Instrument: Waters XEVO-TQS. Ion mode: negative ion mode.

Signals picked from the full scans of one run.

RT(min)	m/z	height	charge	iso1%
1.94	132.721	1.2e6	-	-
1.97	325.079	2.5e6	-	-
1.97	228.647	2.0e6	-	-
1.97	206.619	1.4e6	-	-
1.97	339.421	1.3e6	-	-
1.97	207.132	1.3e6	-	-
1.97	206.555	1.1e6	-	-
1.97	172.680	1.0e6	-	-
1.97	313.041	7.7e5	-	-
1.97	60.610	7.4e5	-	-
2.01	206.940	2.7e6	-	-
2.01	206.876	2.4e6	-	-
2.01	310.736	1.7e6	-	-
2.01	94.489	1.6e6	-	-
2.01	207.068	1.4e6	-	-
2.01	147.834	9.6e5	-	-
2.01	112.932	7.0e5	-	-
2.01	714.660	6.8e5	-	-
2.04	206.684	1.8e6	-	-
2.04	134.514	1.7e6	-	-
2.04	94.425	1.1e6	-	-
2.04	134.962	9.4e5	-	-
2.04	169.415	7.2e5	-	-
2.04	282.947	6.3e5	-	-
2.07	169.030	2.1e6	-	-
2.07	228.839	1.2e6	-	-
2.07	232.681	8.6e5	-	-
2.11	61.058	1.6e6	-	-
2.11	60.674	1.6e6	-	-
2.11	173.001	9.8e5	-	-
2.11	207.708	7.5e5	-	-
2.14	169.158	2.2e6	-	-
2.14	96.986	9.1e5	-	-
2.14	324.630	8.5e5	-	-
2.14	212.703	8.1e5	-	-
2.18	146.809	4.7e6	-	-
2.18	168.646	2.0e6	-	-
2.18	338.909	1.5e6	-	-
2.18	212.831	1.2e6	-	-
2.18	224.933	8.0e5	-	-
2.18	134.450	7.2e5	-	-
2.18	96.858	6.8e5	-	-
2.18	134.578	6.7e5	-	-
2.21	134.770	1.3e6	-	-
2.21	136.627	8.1e5	-	-
2.24	169.222	2.2e6	-	-
2.24	190.611	1.3e6	-	-
2.24	228.455	1.1e6	-	-
2.24	62.339	1.0e6	-	-
2.24	169.351	8.7e5	-	-
2.24	338.845	8.0e5	-	-
2.28	168.966	2.1e6	-	-
2.28	134.898	1.2e6	-	-
2.28	132.977	1.1e6	-	-
2.28	132.913	9.1e5	-	-
2.31	60.930	2.0e6	-	-
2.31	311.376	1.7e6	-	-
2.31	168.454	1.6e6	-	-
2.31	134.642	1.5e6	-	-
2.31	163.011	1.4e6	-	-
2.31	310.800	1.3e6	-	-
2.31	134.706	1.3e6	-	-
2.31	212.895	1.1e6	-	-
2.31	134.834	9.3e5	-	-
2.31	136.371	6.2e5	-	-
2.35	514.147	8.2e6	-	-
2.35	514.339	6.5e6	-	-
2.35	514.083	6.0e6	-	-
2.35	514.211	5.8e6	-	-
2.35	514.275	5.4e6	-	-
2.35	514.467	4.4e6	-	-
2.35	515.171	2.5e6	-	-
2.35	311.248	1.7e6	-	-
2.35	325.527	1.6e6	-	-
2.35	213.215	1.3e6	-	-
2.35	127.085	1.0e6	-	-
2.38	311.120	2.0e6	-	-
2.38	325.463	1.9e6	-	-
2.38	325.399	1.8e6	-	-
2.38	134.386	8.6e5	-	-
2.38	709.410	8.2e5	-	-
2.41	173.001	1.2e6	-	-
2.45	95.001	2.9e6	-	-
2.45	297.098	1.4e6	-	-
2.45	135.731	1.0e6	-	-
2.45	213.151	9.7e5	-	-
2.45	135.795	8.2e5	-	-
2.48	96.730	1.1e6	-	-
2.48	212.767	1.0e6	-	-
2.48	296.777	1.0e6	-	-
2.48	96.986	9.6e5	-	-
2.51	311.312	1.7e6	-	-
2.51	169.287	1.5e6	-	-
2.51	228.775	1.3e6	-	-
2.51	228.391	1.3e6	-	-
2.51	310.672	1.2e6	-	-
2.55	168.518	1.9e6	-	-
2.55	135.859	1.2e6	-	-
2.55	283.267	1.0e6	-	-
2.55	228.647	9.9e5	-	-
2.58	94.873	2.3e6	-	-
2.58	60.610	1.9e6	-	-
2.58	338.973	1.4e6	-	-
2.58	135.987	1.4e6	-	-
2.58	339.293	1.1e6	-	-
2.62	135.667	1.4e6	-	-
2.62	339.357	1.4e6	-	-
2.62	135.923	1.3e6	-	-
2.62	229.160	1.1e6	-	-
2.65	60.866	1.5e6	-	-
2.65	218.978	1.5e6	-	-
2.65	218.658	9.3e5	-	-
2.68	324.759	2.1e6	-	-
2.68	325.335	1.8e6	-	-
2.68	324.630	1.3e6	-	-
2.68	134.962	1.1e6	-	-
2.68	339.037	1.1e6	-	-
2.72	325.591	1.3e6	-	-
2.72	233.194	1.3e6	-	-
2.72	147.834	8.7e5	-	-
2.72	148.282	8.2e5	-	-
2.75	296.713	1.2e6	-	-
2.75	232.745	9.8e5	-	-
2.75	218.850	9.2e5	-	-
2.79	173.001	1.5e6	-	-
2.79	95.321	1.1e6	-	-
2.79	147.962	1.1e6	-	-
2.79	219.170	8.3e5	-	-
2.82	229.032	9.7e5	-	-
2.82	218.786	7.1e5	-	-
2.85	339.101	1.4e6	-	-
2.85	134.770	1.4e6	-	-
2.85	172.616	1.2e6	-	-
2.85	147.386	1.0e6	-	-
2.89	60.802	1.3e6	-	-
2.89	325.527	7.9e5	-	-
2.89	124.011	7.3e5	-	-
2.92	94.873	2.1e6	-	-
2.96	162.755	8.5e5	-	-
2.99	169.158	1.9e6	-	-
2.99	135.795	1.1e6	-	-
2.99	339.357	1.1e6	-	-
2.99	224.741	8.7e5	-	-
2.99	147.642	8.0e5	-	-
2.99	135.154	5.5e5	-	-
3.02	147.322	2.4e6	-	-
3.02	169.222	1.5e6	-	-
3.02	228.775	1.2e6	-	-
3.02	96.794	1.2e6	-	-
3.06	61.122	1.6e6	-	-
3.06	136.051	1.5e6	-	-
3.06	232.938	1.0e6	-	-
3.06	233.002	8.0e5	-	-
3.09	311.248	1.9e6	-	-
3.09	310.992	1.7e6	-	-
3.09	123.691	8.6e5	-	-
3.09	558.898	8.4e5	-	-
3.13	94.681	2.5e6	-	-
3.13	172.745	1.2e6	-	-
3.13	97.114	1.1e6	-	-
3.13	224.997	9.0e5	-	-
3.16	148.154	1.0e6	-	-
3.16	172.937	9.8e5	-	-
3.16	61.251	9.4e5	-	-
3.16	173.193	8.7e5	-	-
3.19	233.130	1.4e6	-	-
3.19	136.243	1.1e6	-	-
3.23	147.194	5.8e6	-	-
3.23	324.823	1.8e6	-	-
3.23	95.193	1.7e6	-	-
3.23	94.553	1.6e6	-	-
3.23	136.115	1.3e6	-	-
3.23	172.680	1.3e6	-	-
3.26	310.800	1.6e6	-	-
3.26	215.520	9.6e5	-	-
3.26	820.610	9.3e5	-	-
3.33	126.765	1.1e6	-	-
3.33	207.132	1.1e6	-	-
3.36	296.970	1.5e6	-	-
3.40	310.736	1.1e6	-	-
3.40	283.203	9.0e5	-	-
3.40	297.098	6.4e5	-	-
3.43	338.909	1.4e6	-	-
3.47	283.331	1.2e6	-	-
3.47	62.339	1.2e6	-	-
3.47	283.011	8.3e5	-	-
3.50	310.864	1.5e6	-	-
3.50	190.739	7.3e5	-	-
3.50	215.905	5.3e5	-	-
3.57	339.165	1.2e6	-	-
3.60	61.058	1.9e6	-	-
3.60	310.928	1.5e6	-	-
3.64	224.805	9.7e5	-	-
3.67	212.959	1.0e6	-	-
3.67	255.349	7.8e5	-	-
3.67	195.093	7.2e5	-	-
3.70	94.425	1.2e6	-	-
3.70	173.129	9.9e5	-	-
3.74	311.248	1.3e6	-	-
3.74	96.922	1.0e6	-	-
3.74	232.874	8.7e5	-	-
3.74	172.680	8.0e5	-	-
3.77	146.425	3.0e6	-	-
3.81	60.738	1.4e6	-	-
3.81	297.034	1.2e6	-	-
3.81	96.730	8.5e5	-	-
3.84	127.085	1.4e6	-	-
3.84	297.162	1.3e6	-	-
3.84	172.873	9.6e5	-	-
3.84	96.858	8.3e5	-	-
3.87	123.819	1.3e6	-	-
3.87	191.059	1.1e6	-	-
3.87	660.755	8.2e5	-	-
3.87	97.178	7.2e5	-	-
3.91	232.938	1.5e6	-	-
3.91	136.179	1.2e6	-	-
3.91	148.090	1.2e6	-	-
3.91	554.801	7.8e5	-	-
3.94	310.992	1.5e6	-	-
3.94	325.527	1.1e6	-	-
3.94	61.379	9.4e5	-	-
3.94	97.114	9.3e5	-	-
3.98	94.745	3.0e6	-	-
3.98	95.129	2.0e6	-	-
3.98	310.864	1.5e6	-	-
3.98	168.454	1.4e6	-	-
3.98	162.883	8.3e5	-	-
3.98	163.075	6.4e5	-	-
4.01	227.687	3.2e6	-	-
4.01	94.937	1.9e6	-	-
4.01	61.251	1.7e6	-	-
4.01	326.167	7.3e5	-	-
4.01	401.016	6.7e5	-	-
4.01	400.759	6.1e5	-	-
4.04	95.065	2.1e6	-	-
4.04	207.004	1.1e6	-	-
4.08	135.923	1.6e6	-	-
4.08	172.745	1.1e6	-	-
4.11	325.271	3.0e6	-	-
4.11	212.767	1.1e6	-	-
4.11	97.050	9.3e5	-	-
4.11	339.357	6.6e5	-	-
4.11	119.785	6.4e5	-	-
4.18	169.287	1.3e6	-	-
4.21	297.290	1.8e6	-	-
4.21	126.701	9.1e5	-	-
4.25	227.623	3.1e6	-	-
4.25	147.962	7.6e5	-	-
4.28	297.034	1.9e6	-	-
4.28	127.021	1.8e6	-	-
4.28	60.738	1.7e6	-	-
4.28	148.154	1.1e6	-	-
4.28	147.898	7.5e5	-	-
4.32	224.933	9.4e5	-	-
4.32	126.829	9.3e5	-	-
4.32	228.839	7.4e5	-	-
4.35	228.007	2.5e6	-	-
4.38	94.809	2.5e6	-	-
4.38	94.617	2.3e6	-	-
4.38	311.440	1.1e6	-	-
4.42	228.135	2.6e6	-	-
4.42	310.928	1.8e6	-	-
4.42	169.351	1.7e6	-	-
4.42	208.028	6.7e5	-	-
4.45	227.751	2.9e6	-	-
4.45	338.973	1.8e6	-	-
4.45	207.068	1.3e6	-	-
4.45	339.165	8.3e5	-	-
4.45	226.982	7.8e5	-	-
4.45	645.775	7.5e5	-	-
4.49	147.386	1.1e6	-	-
4.49	227.046	1.0e6	-	-
4.52	172.809	1.5e6	-	-
4.52	60.674	1.4e6	-	-
4.52	134.962	1.1e6	-	-
4.52	213.087	1.0e6	-	-
4.55	94.553	1.9e6	-	-
4.55	225.061	1.9e6	-	-
4.55	60.546	1.1e6	-	-
4.55	296.649	1.1e6	-	-
4.55	316.947	9.8e5	-	-
4.59	212.703	1.2e6	-	-
4.59	339.101	1.1e6	-	-
4.59	823.363	7.6e5	-	-
4.59	310.672	7.4e5	-	-
4.59	224.741	7.0e5	-	-
4.62	262.777	8.4e5	-	-
4.62	255.093	8.3e5	-	-
4.66	60.994	1.7e6	-	-
4.66	310.736	1.2e6	-	-
4.66	218.786	6.7e5	-	-
4.69	60.610	1.4e6	-	-
4.69	148.026	1.3e6	-	-
4.72	228.839	9.6e5	-	-
4.72	132.401	6.7e5	-	-
4.76	228.071	2.5e6	-	-
4.76	213.023	1.6e6	-	-
4.76	312.785	1.2e6	-	-
4.76	172.680	9.3e5	-	-
4.79	119.913	1.5e6	-	-
4.79	297.226	1.1e6	-	-
4.83	226.790	1.5e6	-	-
4.86	228.199	2.5e6	-	-
4.86	162.947	2.1e6	-	-
4.86	325.399	1.7e6	-	-
4.86	178.636	1.3e6	-	-
4.86	283.075	1.0e6	-	-
4.89	162.819	1.2e6	-	-
4.93	61.122	1.6e6	-	-
4.93	364.904	1.2e6	-	-
4.93	136.243	1.2e6	-	-
4.93	136.947	1.0e6	-	-
4.96	135.090	2.5e6	-	-
4.96	312.977	1.7e6	-	-
4.96	60.674	1.6e6	-	-
4.96	127.085	1.4e6	-	-
4.96	180.813	1.1e6	-	-
4.96	235.819	7.8e5	-	-
4.96	173.001	7.6e5	-	-
5.00	236.139	2.0e6	-	-
5.00	147.834	1.4e6	-	-
5.00	228.967	1.4e6	-	-
5.00	213.087	1.3e6	-	-
5.03	60.866	1.7e6	-	-
5.03	61.058	1.5e6	-	-
5.03	364.776	1.3e6	-	-
5.03	190.803	1.2e6	-	-
5.03	147.962	1.0e6	-	-
5.06	341.150	1.4e6	-	-
5.06	228.647	1.2e6	-	-
5.10	134.386	1.5e6	-	-
5.10	190.995	1.4e6	-	-
5.10	212.575	1.1e6	-	-
5.10	172.809	1.1e6	-	-
5.10	61.186	1.1e6	-	-
5.10	234.666	1.0e6	-	-
5.17	135.474	2.5e6	-	-
5.17	310.928	2.0e6	-	-
5.17	178.380	1.2e6	-	-
5.17	248.049	1.1e6	-	-
5.17	132.337	1.1e6	-	-
5.20	277.184	2.2e6	-	-
5.20	325.335	1.5e6	-	-
5.20	232.938	1.3e6	-	-
5.20	310.736	9.9e5	-	-
5.20	148.090	9.5e5	-	-
5.23	227.623	2.4e6	-	-
5.23	94.809	2.0e6	-	-
5.23	296.970	1.8e6	-	-
5.23	311.120	1.7e6	-	-
5.23	254.965	1.7e6	-	-
5.23	318.996	1.4e6	-	-
5.23	206.812	1.1e6	-	-
5.27	233.066	1.2e6	-	-
5.27	500.958	8.1e5	-	-
5.30	227.687	2.9e6	-	-
5.30	268.988	1.8e6	-	-
5.30	147.386	1.6e6	-	-
5.30	228.519	1.6e6	-	-
5.30	136.627	1.4e6	-	-
5.30	60.802	1.4e6	-	-
5.30	228.903	1.3e6	-	-
5.30	61.122	1.2e6	-	-
5.30	232.745	1.1e6	-	-
5.30	228.455	1.1e6	-	-
5.30	227.431	1.1e6	-	-
5.30	312.913	1.0e6	-	-
5.30	318.484	8.8e5	-	-
5.34	136.499	1.5e6	-	-
5.34	137.011	1.2e6	-	-
5.34	324.630	1.2e6	-	-
5.34	179.148	1.2e6	-	-
5.34	313.041	1.0e6	-	-
5.34	392.756	8.1e5	-	-
5.37	268.924	2.1e6	-	-
5.37	296.585	1.6e6	-	-
5.37	126.829	1.6e6	-	-
5.37	120.105	1.5e6	-	-
5.40	224.293	2.0e6	-	-
5.40	268.860	1.9e6	-	-
5.40	228.327	1.6e6	-	-
5.40	339.357	1.5e6	-	-
5.40	268.540	1.1e6	-	-
5.44	288.902	1.8e6	-	-
5.44	127.021	1.7e6	-	-
5.44	228.839	1.5e6	-	-
5.44	316.243	1.4e6	-	-
5.44	312.977	1.4e6	-	-
5.44	291.847	1.2e6	-	-
5.44	162.435	1.0e6	-	-
5.47	290.951	6.0e6	-	-
5.47	291.143	5.6e6	-	-
5.47	291.079	5.5e6	-	-
5.47	291.207	5.1e6	-	-
5.47	291.271	4.9e6	-	-
5.47	290.759	4.7e6	-	-
5.47	291.015	4.4e6	-	-
5.47	290.887	4.3e6	-	-
5.47	280.898	4.2e6	-	-
5.47	291.463	4.1e6	-	-
